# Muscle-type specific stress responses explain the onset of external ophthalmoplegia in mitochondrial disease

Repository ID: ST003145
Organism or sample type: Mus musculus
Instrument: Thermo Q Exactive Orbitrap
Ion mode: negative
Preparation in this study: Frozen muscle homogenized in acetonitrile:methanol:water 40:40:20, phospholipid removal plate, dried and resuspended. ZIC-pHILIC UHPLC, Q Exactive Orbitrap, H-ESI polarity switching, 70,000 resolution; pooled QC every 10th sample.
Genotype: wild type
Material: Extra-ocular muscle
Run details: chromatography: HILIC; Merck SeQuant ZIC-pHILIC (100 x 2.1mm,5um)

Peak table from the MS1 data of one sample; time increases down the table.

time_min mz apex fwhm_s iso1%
3.91 239.140 2.3e5 29 -
3.91 265.148 2.2e5 16 -
3.93 60.998 9.8e5 8 -
3.95 404.189 1.5e5 15 -
3.97 98.025 1.8e5 11 -
3.97 96.970 1.7e5 18 -
3.99 75.026 7.6e5 11 -
3.99 199.170 2.7e5 49 -
4.03 91.022 2.2e6 20 -
4.03 178.018 4.7e5 15 -
4.05 241.073 5.1e5 5 -
4.05 154.087 2.4e5 27 -
4.07 143.071 4.3e6 3 7
4.07 237.124 1.7e6 7 12
4.07 131.071 7.4e5 6 -
4.07 101.061 7.3e5 61 -
4.07 114.937 6.3e5 7 -
4.07 407.280 3.8e5 5 -
4.07 187.134 2.7e5 15 -
4.07 168.964 2.3e5 9 -
4.07 173.118 1.4e5 7 -
4.09 126.936 4.0e6 5 -
4.09 186.114 3.8e6 6 -
4.09 133.087 2.9e6 5 -
4.09 145.087 2.8e6 6 -
4.09 128.933 2.7e6 5 -
4.09 178.051 2.4e6 5 -
4.09 159.103 2.1e6 5 -
4.09 87.045 2.1e6 6 -
4.09 174.023 2.0e6 5 -
4.09 143.090 2.0e6 6 -
4.09 185.082 1.9e6 6 -
4.09 150.097 1.9e6 5 12
4.09 127.077 1.9e6 5 -
4.09 113.061 1.9e6 6 -
4.09 257.176 1.8e6 6 -
4.09 151.040 1.5e6 6 -
4.09 187.098 1.4e6 6 -
4.09 124.991 1.3e6 8 -
4.09 99.009 1.3e6 5 -
4.09 121.578 1.3e6 6 -
4.09 201.113 1.3e6 6 -
4.09 60.988 1.2e6 7 -
4.09 199.098 1.2e6 5 -
4.09 287.186 1.2e6 6 -
4.09 159.066 1.2e6 6 -
4.09 188.072 1.0e6 5 -
4.09 215.092 1.0e6 5 -
4.09 208.075 8.8e5 6 -
4.09 147.066 8.6e5 6 -
4.09 135.074 8.5e5 5 -
4.09 203.093 8.5e5 5 -
4.09 190.054 8.4e5 5 -
4.09 176.039 8.3e5 5 -
4.09 134.047 8.0e5 6 -
4.09 84.943 8.0e5 5 -
4.09 142.082 7.5e5 5 -
4.09 201.077 7.4e5 5 -
4.09 183.103 7.4e5 5 -
4.09 133.051 7.4e5 5 -
4.09 145.051 7.3e5 6 -
4.09 245.151 7.1e5 5 -
4.09 187.061 6.9e5 5 -
4.09 131.035 6.7e5 6 -
4.09 189.077 6.5e5 6 -
4.09 173.082 5.8e5 8 -
4.09 130.033 5.7e5 3 -
4.09 143.591 5.6e5 6 -
4.09 128.586 5.6e5 5 -
4.09 169.087 5.5e5 7 -
4.09 149.090 5.3e5 3 -
4.09 271.155 5.1e5 5 -
4.09 227.140 5.1e5 5 -
4.09 259.155 4.9e5 5 -
4.09 181.087 4.7e5 5 -
4.09 285.171 4.5e5 6 -
4.09 301.202 4.3e5 5 -
4.09 241.083 4.3e5 5 -
4.09 263.105 4.1e5 5 -
4.09 213.150 4.1e5 6 -
4.09 231.087 4.1e5 5 -
4.09 217.108 4.0e5 6 -
4.09 167.071 3.7e5 5 -
4.09 175.061 3.7e5 6 -
4.09 155.071 3.6e5 6 -
4.09 187.109 3.4e5 8 -
4.09 128.035 3.3e5 7 -
4.09 93.035 2.9e5 10 -
4.09 113.025 2.9e5 5 -
4.09 169.051 2.8e5 6 -
4.09 192.067 2.7e5 5 -
4.09 221.103 2.7e5 6 -
4.09 158.082 2.7e5 7 -
4.09 125.061 2.5e5 8 -
4.09 155.108 2.3e5 6 -
4.09 188.093 1.8e5 9 -
4.10 114.069 2.4e6 7 -
4.10 125.036 1.1e6 6 -
4.10 85.030 9.4e5 7 -
4.10 73.030 9.1e5 7 -
4.10 173.046 9.1e5 7 -
4.10 212.990 8.9e5 5 -
4.10 136.082 8.5e5 7 -
4.10 233.103 7.6e5 6 -
4.10 273.171 6.7e5 8 -
4.10 143.035 6.5e5 5 -
4.10 122.038 4.6e5 7 -
4.10 75.045 3.6e5 6 -
4.10 71.014 3.3e5 10 -
4.10 227.129 2.7e5 6 -
4.10 138.056 2.7e5 6 -
4.10 111.009 1.7e5 7 -
4.10 156.067 1.7e5 6 -
4.10 102.056 1.4e5 13 -
4.12 229.145 2.7e6 7 13
4.12 133.992 3.8e5 5 -
4.12 137.036 3.4e5 7 -
4.14 175.072 1.9e6 8 -
4.14 207.087 4.7e5 7 -
4.14 217.119 3.8e5 7 -
4.16 67.030 4.8e6 8 -
4.16 192.034 8.5e5 8 -
4.16 58.030 3.9e5 7 -
4.16 153.032 2.4e5 12 -
4.18 61.006 4.7e6 8 -
4.18 151.051 6.6e5 8 -
4.18 275.088 2.5e5 6 -
4.20 103.040 1.4e6 6 -
4.20 101.025 1.4e5 20 -
4.22 119.071 3.1e6 12 -
4.22 60.997 8.8e5 13 -
4.24 197.058 2.3e6 13 9
4.24 162.023 2.1e5 12 -
4.24 71.050 1.7e5 12 -
4.24 257.239 1.3e5 13 -
4.26 297.244 1.3e5 13 -
4.28 115.040 3.7e6 13 6
4.28 60.010 3.2e5 12 -
4.28 60.008 2.2e5 11 -
4.30 61.006 2.4e6 4 -
4.30 175.025 2.0e5 6 -
4.32 159.030 2.6e5 7 -
4.32 172.098 2.6e5 19 -
4.36 119.072 3.4e6 9 7
4.36 169.098 2.3e5 20 -
4.36 249.090 2.2e5 11 -
4.36 241.217 1.8e5 20 -
4.38 353.145 4.8e5 15 -
4.38 129.092 1.9e5 27 -
4.40 204.067 3.7e5 8 -
4.40 203.129 2.6e5 20 -
4.40 311.296 1.5e5 15 -
4.42 60.021 2.7e5 80 -
4.42 199.170 1.9e5 25 -
4.42 404.188 1.5e5 7 -
4.44 212.002 2.8e6 13 8
4.44 60.010 2.9e5 8 -
4.45 87.009 4.2e6 6 -
4.47 99.046 1.1e6 16 -
4.47 57.975 8.9e5 12 -
4.47 187.061 3.9e5 21 -
4.47 111.009 2.2e5 22 -
4.49 154.087 1.6e5 12 -
4.51 102.056 1.9e5 19 -
4.53 115.040 7.2e5 16 -
4.53 143.035 4.5e5 18 -
4.53 133.051 2.5e5 20 -
4.53 257.139 1.2e5 9 -
4.55 156.013 2.5e5 68 -
4.55 71.014 2.0e5 8 -
4.57 131.071 5.2e5 25 -
4.57 72.009 1.7e5 11 -
4.59 86.025 2.2e5 70 -
4.59 60.022 1.8e5 14 -
4.59 171.103 1.4e5 16 -
4.61 129.092 2.3e5 25 -
4.63 90.028 2.0e5 8 -
4.65 438.218 1.5e5 9 -
4.67 96.970 1.8e5 33 -
4.69 101.025 1.4e5 18 -
4.73 309.113 1.8e5 31 -
4.75 437.214 6.6e5 27 -
4.77 73.030 6.6e5 30 -
4.77 117.056 1.7e5 19 -
4.77 143.071 1.7e5 26 -
4.79 60.980 5.0e6 16 -
4.79 110.976 1.4e6 16 -
4.79 60.988 1.1e6 19 -
4.79 91.649 1.3e5 13 -
4.81 145.051 6.5e5 31 -
4.81 330.087 4.3e5 18 -
4.81 281.099 3.5e5 32 -
4.83 61.006 4.9e6 5 -
4.83 60.981 3.0e6 12 -
4.83 60.998 1.6e6 8 -
4.83 111.020 5.2e5 5 -
4.83 192.023 1.7e5 14 -
4.85 72.009 2.6e5 19 -
4.89 180.034 2.2e5 36 -
4.90 60.942 3.8e5 54 -
